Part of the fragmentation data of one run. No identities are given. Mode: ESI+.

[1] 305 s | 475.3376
idx,M/Z,Relative
1,473.3272,100
2,473.1575,12
3,459.3446,25
4,457.3784,60
5,455.3618,18
6,443.3550,15
7,439.3567,12
8,437.2678,43
9,426.6997,25
10,415.3517,14
11,414.1313,15
12,396.3220,18
13,367.2083,18
14,359.2024,17
15,351.1189,18
16,349.7493,20
17,343.2201,17
18,333.2791,13
19,291.1974,18
20,250.0162,23
21,199.1148,20
22,142.9053,23

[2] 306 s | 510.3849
idx,M/Z,Relative
1,510.3897,52
2,508.3671,61
3,507.3620,100
4,495.4375,17
5,494.3890,29
6,493.3870,23
7,493.3307,22
8,475.4040,22
9,475.3777,23
10,474.3664,20
11,431.3497,18
12,375.2926,26
13,294.2657,16
14,237.1867,18
15,232.1891,18
16,229.1329,16
17,228.1008,19
18,227.1238,25
19,208.1017,18
20,157.0821,25
21,125.1362,17
22,85.0984,16

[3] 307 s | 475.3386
idx,M/Z,Relative
1,475.3442,100
2,473.3484,15
3,473.2976,13
4,473.2558,10
5,459.3685,17
6,441.3671,11
7,441.3341,10
8,437.3653,10
9,433.3133,13
10,343.2691,12
11,341.2400,18
12,319.2740,11
13,261.1896,13
14,241.1971,12
15,218.1629,11
16,205.1962,11
17,205.1586,11
18,169.1237,12
19,165.1588,11
20,160.0807,9
21,159.1131,13
22,134.9773,10

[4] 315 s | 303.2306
idx,M/Z,Relative
1,303.2331,100
2,284.3013,6
3,262.0138,4
4,247.2406,7
5,236.1676,6
6,205.1540,7
7,203.1816,5
8,171.0405,6
9,134.0667,7
10,127.1452,9

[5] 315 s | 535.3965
idx,M/Z,Relative
1,535.3992,100
2,533.3849,36
3,533.2631,3
4,532.3641,8
5,521.3457,3
6,519.4077,7
7,501.3990,5
8,377.2643,3
9,371.2912,3
10,347.2892,4
11,341.2675,3
12,340.2514,9
13,339.2495,64
14,337.2288,3
15,312.2539,3
16,294.2440,5
17,254.1550,7
18,241.1446,2
19,219.1392,4
20,125.1346,3
21,113.0605,3
22,83.0860,3

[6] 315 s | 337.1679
idx,M/Z,Relative
1,337.1649,100
2,335.2468,11
3,335.1529,16
4,319.2595,20
5,267.0903,10
6,256.0456,11
7,248.2378,15
8,239.0546,20
9,229.0383,10
10,225.0461,39
11,213.0482,22
12,199.0267,31
13,198.9965,10
14,197.0112,12
15,189.0070,57
16,186.9963,13
17,185.0124,14
18,184.9854,15
19,172.9855,10
20,170.9930,18
21,156.9800,28
22,140.9810,21

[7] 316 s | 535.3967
idx,M/Z,Relative
1,535.3981,100
2,533.3815,88
3,533.3199,6
4,502.3939,5
5,501.3941,6
6,499.3859,5
7,497.3197,4
8,391.2395,4
9,377.3486,5
10,367.1631,5
11,354.8684,4
12,340.2543,22
13,339.2511,70
14,317.2467,4
15,287.1479,4
16,283.1865,8
17,281.2477,4
18,255.1575,12
19,253.1398,5
20,231.1753,7
21,189.0026,5
22,147.1143,5

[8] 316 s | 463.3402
idx,M/Z,Relative
1,463.3376,100
2,461.3676,25
3,461.3240,20
4,461.2065,11
5,445.3412,10
6,431.3525,8
7,429.3427,7
8,428.3656,7
9,403.3662,10
10,394.2124,8
11,349.3218,6
12,304.2321,11
13,303.2306,30
14,295.2192,6
15,294.2054,8
16,248.1774,11
17,239.1610,14
18,233.2246,6
19,211.1156,12
20,209.1131,10
21,183.0983,46
22,135.1189,10

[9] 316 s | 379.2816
idx,M/Z,Relative
1,379.2808,100
2,377.3239,80
3,362.3076,4
4,361.2891,10
5,355.8304,7
6,345.3337,9
7,339.2368,4
8,338.1494,5
9,337.2142,4
10,337.1781,19
11,336.1628,5
12,332.1510,5
13,319.1889,6
14,318.9867,7
15,263.2232,7
16,246.0713,7
17,235.0970,5
18,227.0349,7
19,210.0323,9
20,176.9780,6
21,167.0665,6
22,156.9802,6

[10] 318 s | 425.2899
idx,M/Z,Relative
1,425.2886,100
2,423.2522,7
3,409.3861,6
4,406.3741,5
5,405.3435,10
6,405.2508,7
7,388.3286,8
8,387.3293,6
9,378.3347,5
10,369.1550,7
11,361.3530,5
12,357.2494,4
13,320.3569,6
14,315.1230,6
15,297.1499,5
16,277.9914,5
17,225.8755,8
18,157.0988,5
19,149.1332,6
20,133.1037,7
21,121.0973,7
22,80.9460,5

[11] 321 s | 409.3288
idx,M/Z,Relative
1,409.3302,100
2,407.2833,9
3,395.3221,4
4,394.3837,6
5,371.1315,4
6,364.3311,4
7,336.2268,9
8,334.2216,5
9,313.0788,6
10,306.8083,4
11,262.2555,3
12,253.8442,6
13,236.1022,4
14,235.2459,6
15,233.0686,7
16,140.0027,6

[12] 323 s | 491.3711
idx,M/Z,Relative
1,491.3696,100
2,489.3562,52
3,489.1806,2
4,475.3859,7
5,473.3676,4
6,455.3185,4
7,439.3629,5
8,437.3419,3
9,359.2189,2
10,351.2528,3
11,326.2284,3
12,319.2654,3
13,315.2316,3
14,279.2338,4
15,279.1205,3
16,277.2617,3
17,267.0873,3
18,257.1939,4
19,212.1293,2
20,209.1234,5
21,179.0623,2
22,111.0871,2

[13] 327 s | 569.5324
idx,M/Z,Relative
1,569.5316,100
2,567.5795,14
3,567.4031,26
4,566.4492,17
5,566.3913,12
6,555.1733,11
7,549.4551,22
8,533.3185,17
9,423.1992,10
10,408.3069,20
11,399.2925,10
12,357.3310,10
13,311.3144,12
14,299.3077,11
15,283.2826,17
16,233.1621,17
17,229.0740,10
18,187.0230,12
19,141.0919,10
20,135.1179,11
21,131.0530,11
22,123.1143,11

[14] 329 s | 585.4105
idx,M/Z,Relative
1,585.4112,84
2,583.4433,4
3,583.3933,6
4,583.2535,5
5,572.4420,2
6,567.4052,3
7,363.2430,4
8,362.2356,22
9,361.2316,100
10,361.1427,3
11,300.1424,3
12,299.1357,10
13,297.1411,2
14,286.1313,5
15,111.0429,2

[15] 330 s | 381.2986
idx,M/Z,Relative
1,381.3016,100
2,379.2231,8
3,359.1877,9
4,358.1950,12
5,357.1915,14
6,357.0261,6
7,341.1764,12
8,339.2928,6
9,339.1828,28
10,338.3419,7
11,213.0443,9
12,203.0201,9
13,201.0284,6
14,199.0021,8
15,186.0096,6
16,185.0057,9
17,177.1647,5
18,174.9902,5
19,172.9892,7
20,170.9958,11
21,157.0007,5
22,140.9921,5

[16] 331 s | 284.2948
idx,M/Z,Relative
1,284.2970,100
2,279.0753,8
3,268.2547,6
4,265.2320,8
5,261.8996,12
6,251.9129,7
7,248.2410,6
8,247.2417,15
9,241.0246,7
10,223.2010,10
11,213.1876,9
12,182.1623,9
13,177.1584,9
14,163.1494,12
15,155.1466,9
16,137.1362,8
17,111.1177,13
18,111.0827,17
19,107.0856,10
20,98.0974,9
21,97.1004,10
22,83.0826,6

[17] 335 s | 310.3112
idx,M/Z,Relative
1,310.3136,100
2,308.7173,8
3,297.1473,11
4,276.8715,8
5,275.2749,14
6,275.2451,9
7,258.8610,9
8,226.2118,15
9,221.2233,9
10,192.0174,14
11,184.1700,9
12,177.1634,11
13,153.1559,9
14,149.1310,14
15,139.1085,8
16,135.1163,8
17,115.1131,8
18,111.1153,24
19,109.1000,9
20,97.1022,20
21,83.0813,10
22,82.9415,10

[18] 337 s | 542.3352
idx,M/Z,Relative
1,540.5303,95
2,540.4116,35
3,539.3679,42
4,524.4583,39
5,523.4402,65
6,521.4261,40
7,506.4421,41
8,505.4291,61
9,504.4194,36
10,339.1490,34
11,299.2584,50
12,283.2583,34
13,281.2438,100
14,259.1262,30
15,250.1945,39
16,243.1899,49
17,231.1443,32
18,197.1537,45
19,171.0960,37
20,167.1431,51
21,165.1359,36
22,97.0623,33

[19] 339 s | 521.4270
idx,M/Z,Relative
1,519.4020,38
2,519.2833,13
3,505.4172,31
4,504.4114,59
5,503.4100,100
6,501.3964,26
7,488.4251,13
8,485.3911,12
9,485.3207,14
10,470.4058,14
11,467.3877,29
12,419.3879,16
13,405.3709,26
14,405.3053,12
15,391.3582,29
16,377.2733,13
17,293.2449,15
18,277.2149,17
19,257.1888,14
20,221.1549,12
21,215.1802,12
22,125.0975,14

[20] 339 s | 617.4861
idx,M/Z,Relative
1,615.4608,100
2,615.3876,2
3,614.4531,7
4,579.3417,3
5,558.0123,9
6,540.0059,17
7,477.9810,3
8,339.2512,2
9,337.2353,5
10,335.2217,7
11,331.9518,2
12,311.9495,3
13,300.2608,2
14,299.2603,3
15,290.9344,2
16,281.2506,8
17,274.9404,2
18,267.9446,4
19,264.2389,2
20,206.9689,3
21,109.0992,2
22,97.1008,2

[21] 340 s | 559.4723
idx,M/Z,Relative
1,559.4678,91
2,557.4578,100
3,557.3798,16
4,541.3979,14
5,495.3626,18
6,469.3619,13
7,449.3656,24
8,425.3444,16
9,417.3110,13
10,397.3650,15
11,347.2887,16
12,335.2271,16
13,333.2949,21
14,263.1996,15
15,259.2409,13
16,221.2249,16
17,145.0992,15
18,131.0896,16
19,111.1139,24
20,96.0927,18
21,95.0813,21
22,81.0668,12

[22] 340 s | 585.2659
idx,M/Z,Relative
1,583.4172,5
2,582.2482,3
3,568.4012,7
4,566.4164,5
5,544.3132,4
6,541.6545,4
7,524.4152,4
8,511.4423,3
9,438.2003,3
10,332.1741,3
11,305.1731,5
12,300.1443,22
13,299.1392,100
14,297.1184,4
15,290.0999,3
16,248.1826,3
17,239.1169,5
18,213.1282,3
19,211.0906,4
20,208.9684,3
21,194.0839,3
22,127.1104,4

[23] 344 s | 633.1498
idx,M/Z,Relative
1,633.1511,100
2,631.4498,5
3,630.2448,4
4,597.4445,3
5,595.4223,4
6,534.3333,3
7,431.0810,5
8,374.0881,3
9,373.0973,11
10,371.1060,7
11,357.0634,5
12,355.0721,5
13,351.2172,3
14,339.1836,5
15,337.2469,3
16,322.2492,3
17,301.0499,4
18,285.9788,3
19,263.2365,3
20,224.0611,6
21,170.9948,3
22,138.9816,3

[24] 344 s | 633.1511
idx,M/Z,Relative
1,633.1503,100
2,631.4760,10
3,631.4335,7
4,631.2253,5
5,630.2288,8
6,431.0816,6
7,373.1091,5
8,372.1158,8
9,371.1089,8
10,357.0645,8
11,356.0758,7
12,355.0687,6
13,343.1073,6
14,337.1620,8
15,332.1140,11
16,331.1033,9
17,297.0873,7
18,267.9986,6
19,241.0769,6
20,225.0621,6
21,223.0611,12
22,208.0447,6

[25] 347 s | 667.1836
idx,M/Z,Relative
1,667.1884,25
2,665.1458,6
3,664.4418,7
4,664.1568,6
5,663.1693,11
6,650.1771,22
7,649.1805,18
8,643.5845,12
9,641.2299,9
10,640.2043,7
11,639.1934,12
12,634.1677,9
13,633.1760,18
14,632.1652,60
15,631.1686,100
16,630.1833,7
17,629.1707,11
18,620.4056,8
19,603.1802,10
20,392.1101,6
21,331.1063,14
22,217.0577,6

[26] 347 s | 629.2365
idx,M/Z,Relative
1,629.2374,60
2,627.4321,5
3,626.3336,5
4,583.2258,4
5,431.0928,4
6,373.1037,6
7,355.0736,10
8,346.1693,4
9,345.1051,6
10,344.1065,17
11,343.1957,4
12,343.1024,33
13,332.1058,26
14,331.1042,100
15,299.2643,6
16,284.1181,4
17,279.2317,8
18,229.0395,4
19,221.1745,5
20,209.1164,4
21,175.0063,4
22,167.0558,4

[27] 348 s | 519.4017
idx,M/Z,Relative
1,519.4036,100
2,517.3713,10
3,517.2282,7
4,505.4230,17
5,503.4059,17
6,487.4177,9
7,391.3329,7
8,378.1525,7
9,371.3288,7
10,353.3255,10
11,304.2310,10
12,303.2253,31
13,303.1679,7
14,241.1956,7
15,241.1722,13
16,239.1636,98
17,235.1673,7
18,233.1829,8
19,221.1560,7
20,193.1146,8
21,147.1196,8
22,146.1033,8

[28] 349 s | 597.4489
idx,M/Z,Relative
1,597.4478,57
2,595.4800,20
3,595.4304,22
4,594.4794,44
5,579.5038,18
6,578.4871,44
7,577.4827,100
8,561.4856,25
9,560.4753,37
10,559.4708,72
11,436.3501,33
12,435.3459,74
13,417.3380,19
14,406.3766,21
15,405.3764,32
16,403.3570,17
17,393.3614,18
18,391.3596,56
19,375.3652,30
20,293.2431,19
21,279.2323,43
22,203.1246,23

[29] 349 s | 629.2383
idx,M/Z,Relative
1,629.2447,50
2,627.4286,8
3,593.4122,6
4,567.2740,5
5,420.1906,6
6,391.1447,5
7,371.1208,5
8,346.2044,6
9,344.1064,5
10,343.1036,43
11,335.2260,5
12,332.1065,34
13,331.1727,7
14,331.1042,100
15,331.0020,7
16,330.8888,8
17,328.0815,5
18,299.1440,5
19,297.8429,6
20,261.1578,5
21,199.0213,5
22,156.9804,5

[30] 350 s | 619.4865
idx,M/Z,Relative
1,619.4875,32
2,617.4767,100
3,616.4577,3
4,540.0023,6
5,477.9957,5
6,475.9922,4
7,455.9881,3
8,340.2540,2
9,339.2498,10
10,338.2382,3
11,337.2346,12

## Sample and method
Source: Homo sapiens
Instrument: maXis
Preparation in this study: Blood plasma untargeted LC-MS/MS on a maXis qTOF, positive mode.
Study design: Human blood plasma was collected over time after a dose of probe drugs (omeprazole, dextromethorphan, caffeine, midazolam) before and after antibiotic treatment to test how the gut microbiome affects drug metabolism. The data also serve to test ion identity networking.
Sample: time: 360 min after dosing; clinical group: after antibiotics; material: blood plasma; treatment: probe drugs (omeprazole, dextromethorphan, caffeine, midazolam); method: LC-MS/MS positive mode maXis
Data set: INN - Drug Metabolism Blood
Repository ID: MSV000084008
